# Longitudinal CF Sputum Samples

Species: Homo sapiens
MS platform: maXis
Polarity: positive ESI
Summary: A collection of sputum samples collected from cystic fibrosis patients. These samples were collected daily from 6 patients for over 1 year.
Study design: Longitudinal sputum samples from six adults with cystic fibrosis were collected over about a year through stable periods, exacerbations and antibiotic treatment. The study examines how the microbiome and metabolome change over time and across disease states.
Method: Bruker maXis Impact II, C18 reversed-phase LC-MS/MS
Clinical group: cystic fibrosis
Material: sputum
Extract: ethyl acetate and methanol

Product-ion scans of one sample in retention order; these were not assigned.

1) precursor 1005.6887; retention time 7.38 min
991.6051 1
776.0610 2
686.8003 2
628.2540 1
584.2632 2
547.3651 4
546.3539 9
526.3708 2
525.6324 1
525.3726 32
524.7137 1
524.3688 100
523.6171 2
487.2726 2
483.3230 2
482.3200 10
464.3066 3
463.2938 2
415.2641 1
366.1395 1
345.3242 1
345.2558 1
344.3200 3
343.1269 1
341.3038 8
313.3549 2
184.0729 7
104.1102 3

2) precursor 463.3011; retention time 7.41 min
463.3005 100
391.2088 5
379.2823 5
338.2296 5
321.3329 5
314.2723 6
313.2817 5
298.0553 5
294.2182 5
265.1622 9
247.0952 5
210.1041 5
203.0637 6
198.9624 7
179.1057 6
172.9519 5
159.9933 6
154.0919 5
136.9406 6
133.0649 6
128.0740 11
122.0669 5
116.0218 6
111.0828 5
107.0887 5
105.0744 5
97.1076 6
91.0584 5

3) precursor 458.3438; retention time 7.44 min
456.2740 73
455.2741 100
443.2953 5
357.1773 5
353.1838 4
343.2951 4
343.2625 8
342.2600 35
307.2477 6
287.1988 7
286.1994 12
266.1361 5
239.9926 5
230.1407 21
225.1052 7
211.1364 8
191.9482 4
184.0701 5
179.8098 5
172.1340 8
165.0899 14
155.1031 4
147.1204 5
147.0876 4
121.0697 4
114.0297 6
113.0032 5
111.1196 5

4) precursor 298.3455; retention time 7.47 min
298.3443 100
254.2423 6
222.0907 5
214.0991 7
210.1365 7
187.2259 6
186.2278 42
159.1717 7
158.1922 45
133.1145 7
122.9572 6
121.0742 6
115.0564 7
109.0655 9
107.0896 7
98.1062 5

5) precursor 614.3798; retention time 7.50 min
612.3091 10
597.4376 6
527.6309 6
521.5094 11
520.5070 33
503.4930 7
502.4911 15
415.2575 6
407.2132 7
366.1390 38
306.1743 7
283.2804 6
282.2798 17
265.2704 32
264.2682 82
253.2744 6
252.2628 6
205.0937 9
204.0882 23
195.1000 7
186.0792 28
184.0698 11
177.1130 7
169.0693 9
168.0692 33
140.0719 6
138.0572 100
126.0532 8

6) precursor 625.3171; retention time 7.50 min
622.0345 15
565.3035 15
539.9926 17
532.3175 9
505.2881 9
410.8474 9
393.1411 8
372.1712 11
371.1708 18
365.1022 8
323.1440 11
311.1407 22
269.1423 20
268.9951 10
264.2685 33
264.0796 9
253.1380 10
251.1238 27
210.1188 10
209.1196 20
209.0619 9
207.1292 9
191.1057 100
163.1125 9
147.1414 12
139.1127 10
104.1105 8
97.0746 9

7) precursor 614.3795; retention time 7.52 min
597.4543 9
538.5152 6
522.5088 11
521.5132 27
520.5066 45
504.5037 10
503.4944 13
502.4944 11
490.5027 6
488.3288 7
447.7390 6
367.2556 6
367.1403 9
366.1396 16
282.2763 8
266.2711 11
265.2731 16
264.2691 98
252.2668 7
237.1391 6
205.0874 13
204.0878 69
187.0752 12
186.0761 49
168.0666 83
144.0710 12
139.0625 12
138.0574 100

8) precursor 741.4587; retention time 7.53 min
683.5027 13
604.5366 5
603.5285 56
537.5200 8
469.2084 6
466.3185 7
463.2659 5
381.1872 6
378.2301 5
366.2018 7
339.2896 7
339.1142 5
338.1174 11
322.0895 6
321.1095 8
321.0786 6
320.1060 18
303.0854 7
279.1683 42
273.2606 7
239.2439 5
207.1134 11
191.0484 5
184.0730 100
149.1300 6
123.1158 8
121.0863 8
120.0831 26

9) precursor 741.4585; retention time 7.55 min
741.4625 10
628.2852 7
604.5261 13
603.5305 47
592.3484 10
466.3254 17
448.3210 9
379.1836 8
338.1102 9
320.1063 16
312.3319 7
294.3181 16
279.1671 28
235.1067 8
233.1739 7
207.1114 7
203.1740 7
197.2294 9
191.0536 20
184.0719 100
164.0089 8
155.0114 8
136.1219 10
125.0009 11
121.1002 13
120.0832 50
109.1137 9
97.1089 8

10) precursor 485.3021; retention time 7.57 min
482.3638 2
479.2344 4
467.3306 3
446.2685 11
445.2669 100
427.2596 9
397.2778 2
397.2256 2
369.1884 2
341.2998 8
330.6520 2
313.3434 3
308.9559 2
295.3106 2
283.1781 3
256.9852 2
249.1048 3
228.9754 4
216.0010 2
209.1267 2
195.0040 7
192.9564 4
183.1053 2
177.1166 2
176.9966 11
145.9989 3
144.0641 2
139.0767 2

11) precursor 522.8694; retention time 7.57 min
521.3654 4
521.2653 4
520.3230 4
506.3323 5
479.2445 4
465.3263 5
448.2940 4
447.2855 4
421.2710 11
389.2497 14
371.2422 4
354.2971 20
341.3032 100
340.2895 4
313.1931 5
310.1520 4
283.1732 4
267.2684 6
260.0536 10
233.1757 10
215.1660 4
184.0746 24
175.1309 6
173.0203 8
157.1307 4
155.0131 7
117.0944 16
104.1122 5

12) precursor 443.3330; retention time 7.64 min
443.3306 20
391.1127 2
326.2372 5
325.2337 11
297.2056 9
264.1233 2
216.9819 2
216.1058 3
213.1154 2
208.1367 2
194.1183 3
182.1136 2
181.1220 33
180.1772 2
179.1109 2
175.0377 2
168.1077 2
167.1062 3
166.0919 8
165.0901 100
163.0176 2
151.0761 2
138.9682 2
138.0775 2
123.0820 2
121.0627 2
95.0954 3
95.0586 3

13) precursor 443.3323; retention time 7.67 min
443.3326 66
412.9100 6
325.2299 7
312.1204 5
311.0857 6
297.2036 17
240.1291 5
229.1942 7
229.0860 4
221.1554 6
199.0998 5
198.9650 5
196.0641 4
194.1198 12
181.1198 57
179.1291 5
179.1021 9
177.0054 5
167.0699 5
166.0911 15
165.0887 100
163.1183 5
138.0789 5
137.0693 4
136.1044 5
119.0857 6
102.9767 5
98.0743 7

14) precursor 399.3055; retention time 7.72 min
399.3091 100
397.2707 5
341.2818 6
332.1402 7
298.1423 6
293.2988 8
264.2659 9
250.9790 5
227.9383 10
227.1483 9
216.0742 6
212.9872 6
198.9637 7
192.9644 6
181.1234 5
164.9835 8
161.1310 8
142.0842 6
130.0656 7
123.0493 9
121.1017 12
106.0497 7
99.0478 9

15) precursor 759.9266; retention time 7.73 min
757.5540 5
756.5563 8
658.2317 2
657.2383 3
617.5848 4
578.5156 2
577.5148 9
521.5086 6
520.5004 12
462.2845 3
420.3194 3
368.3187 2
367.1382 3
366.1369 14
339.2856 4
292.1015 11
282.2765 3
275.0964 4
274.0894 27
264.2681 6
256.0822 2
204.0893 13
186.0756 3
185.0779 5
184.0730 100
179.0394 2
168.0702 5
138.0540 4

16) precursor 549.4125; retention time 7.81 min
547.3365 38
505.3362 64
493.2704 48
491.2577 58
488.2900 85
461.2595 50
447.2904 75
428.2752 32
425.3044 32
389.2506 62
376.1671 39
367.2776 48
331.2076 36
294.1688 57
291.2142 36
234.1466 42
233.1724 77
231.2132 42
197.1180 51
184.0773 71
175.1303 100
166.1324 40
145.1050 36
121.1060 31
117.0975 92
115.0797 33
105.0740 33
87.0506 32

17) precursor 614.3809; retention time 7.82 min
521.5123 25
520.5070 56
504.5086 9
503.4984 8
502.4962 24
491.5009 4
490.4914 3
367.1431 7
366.1391 28
283.2798 4
282.2814 13
266.2767 4
265.2697 15
264.2669 100
252.2675 5
247.2437 3
205.0895 3
204.0853 49
186.0761 26
169.0665 4
168.0665 45
144.0638 7
140.0571 3
139.0589 5
138.0565 66
127.0398 3
126.0569 12
96.0493 2

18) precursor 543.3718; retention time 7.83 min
541.5486 10
523.5184 13
522.5270 26
505.3267 21
447.2977 16
396.3068 9
389.2446 26
372.2474 9
313.1858 11
312.1798 87
302.3108 12
295.1847 11
294.1675 100
291.2110 12
284.2980 15
253.1588 15
252.1573 31
235.1563 19
234.1471 31
233.1729 24
215.1685 11
184.0706 20
176.1374 13
175.1342 35
157.1239 10
117.0917 12
115.0933 10
115.0812 10

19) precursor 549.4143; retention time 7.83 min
506.3525 23
505.3318 22
488.2948 55
461.2685 22
447.2875 57
425.3042 44
407.2910 22
389.2466 57
367.2715 36
362.2296 25
342.3092 29
331.2167 29
313.1984 34
299.1469 38
291.2144 38
234.1517 23
233.1706 100
207.9973 28
194.1186 21
193.1441 24
188.1496 26
175.1341 66
165.0909 45
157.1298 38
157.0477 22
117.0944 81
115.0780 25
100.0930 24

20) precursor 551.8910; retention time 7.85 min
550.3180 25
549.3248 100
548.3148 26
506.3337 25
505.3811 19
505.3294 34
447.2952 66
441.2721 28
429.2814 23
389.2453 48
385.2046 29
329.1537 39
313.1967 33
309.2253 29
296.1714 21
291.2229 19
255.1551 28
237.1583 28
233.1704 46
204.1525 20
193.1494 28
181.0932 20
175.1369 49
173.1215 19
157.1039 28
117.0940 87
115.0779 49
108.0872 30

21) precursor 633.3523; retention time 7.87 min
633.3541 100
630.5506 12
614.5193 15
569.3082 9
557.3389 10
492.3132 10
477.3452 12
473.3003 13
450.7841 10
439.1637 10
415.1859 9
385.1844 12
366.1381 24
326.1642 10
320.1866 23
318.1759 10
291.2256 14
261.1646 11
257.2266 47
255.1241 10
230.0358 12
184.0701 11
168.0688 14
149.1332 12
138.0550 10
129.1025 11
126.0551 10
101.0732 13

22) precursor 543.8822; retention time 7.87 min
541.3295 10
524.5311 8
523.5298 17
505.3335 13
498.2987 16
497.3004 9
465.3251 10
447.2917 15
389.2604 10
354.1884 19
331.2070 10
313.1982 10
312.1809 65
294.1707 44
284.2912 16
252.1598 10
235.1569 10
234.1475 100
219.1057 9
207.1344 18
188.1436 14
184.0772 13
175.1322 21
157.1315 16
123.0438 15
117.0939 14
99.0860 10
87.0971 8

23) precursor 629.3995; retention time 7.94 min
627.5237 11
619.0439 11
616.8934 13
398.2185 16
380.2040 30
338.1976 15
321.1870 15
320.1800 14
293.1628 18
278.1707 30
274.0956 12
265.2677 39
264.2706 74
261.1698 23
260.1638 100
242.1542 11
233.1495 11
232.1709 14
223.0605 12
215.1393 22
204.0859 26
168.0643 18
165.1012 12
138.0589 12
131.0843 12
129.0588 18
119.0910 10
105.0723 12

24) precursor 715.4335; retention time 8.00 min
711.1947 6
655.4035 6
652.4723 7
641.3601 7
578.5176 11
577.5092 41
568.8658 6
467.2421 6
466.2460 8
406.2257 10
364.2147 6
347.2055 9
346.1957 11
339.2847 11
335.2140 6
319.1820 9
304.1862 19
287.1788 6
286.1777 39
268.1683 9
242.1390 9
184.1053 6
184.0730 100
181.0982 7
171.1154 6
170.0927 8
133.1023 5
125.0058 7

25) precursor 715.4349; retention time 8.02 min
652.4662 5
578.5220 10
577.5175 22
529.4767 5
528.4863 4
466.2397 5
407.2275 5
406.2235 7
365.2095 5
364.2066 10
346.2036 6
341.1556 4
339.2813 7
328.1928 4
304.1906 9
287.1794 7
286.1795 30
268.1655 8
240.1735 8
204.0956 5
185.0795 4
184.0747 100
155.0912 5
138.0774 4
135.1208 8
113.0617 4
107.0868 5
95.0890 9

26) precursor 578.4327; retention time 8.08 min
578.4307 11
576.3357 24
563.3670 26
558.4187 18
506.3314 15
505.3505 18
465.3349 14
448.3173 10
447.2950 12
404.4215 31
390.2590 12
389.2607 34
349.2605 11
347.2512 11
331.2092 11
313.1983 16
291.2136 19
281.2903 11
251.1833 15
233.1728 28
184.0723 100
176.1387 15
175.1315 71
157.1231 12
137.1074 19
118.0976 14
117.0941 52
115.0777 16

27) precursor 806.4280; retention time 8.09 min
806.4220 79
804.5471 11
803.4527 7
749.5099 19
746.3946 17
669.6124 7
625.5199 13
621.4780 7
606.5461 9
552.2836 8
447.3418 9
440.2034 7
432.2339 8
369.2707 16
362.2772 9
361.2689 17
339.2856 8
337.2690 13
312.1947 16
309.2576 7
284.1977 18
264.2646 16
203.1844 8
185.0755 8
184.0731 100
146.9830 18
131.0866 11
105.0735 17

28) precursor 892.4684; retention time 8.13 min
892.4625 100
833.4443 5
832.4373 8
639.3215 5
630.7123 6
630.5569 15
629.5544 29
628.5320 16
516.3322 5
515.3236 6
496.2194 5
455.3091 9
399.2318 5
398.2216 9
396.2947 6
342.3121 7
341.3037 5
339.2170 5
338.2117 7
335.2863 5
267.2700 5
217.0642 5
184.0772 6
165.1717 6
152.1563 5
145.0996 6
140.1098 5
135.1315 6

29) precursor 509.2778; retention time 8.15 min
509.2769 100
507.2563 1
506.3144 3
453.2132 21
449.1130 1
433.2418 1
380.2685 1
377.1719 3
376.1724 3
371.2551 1
339.2313 2
275.1902 1
246.1567 1
231.1846 1
195.0995 1
193.0807 1
192.1783 1
191.0686 1
182.1345 1
179.1037 2
174.0894 1
168.0663 1
166.0913 1
149.0934 1
139.0807 1
137.1367 1
135.0480 2
124.0536 2

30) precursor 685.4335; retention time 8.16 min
685.4400 43
625.3656 3
609.3984 4
608.4003 3
596.3023 2
552.3339 2
550.1796 2
532.2517 2
520.5044 2
510.2805 3
500.3253 2
454.2088 2
373.1915 1
373.1245 2
366.1371 2
352.0431 2
338.0954 2
308.2979 2
282.2811 2
265.1902 2
251.1630 2
217.0235 2
184.1176 2
184.0741 100
179.0788 2
137.1356 2
121.1243 2
92.0035 2
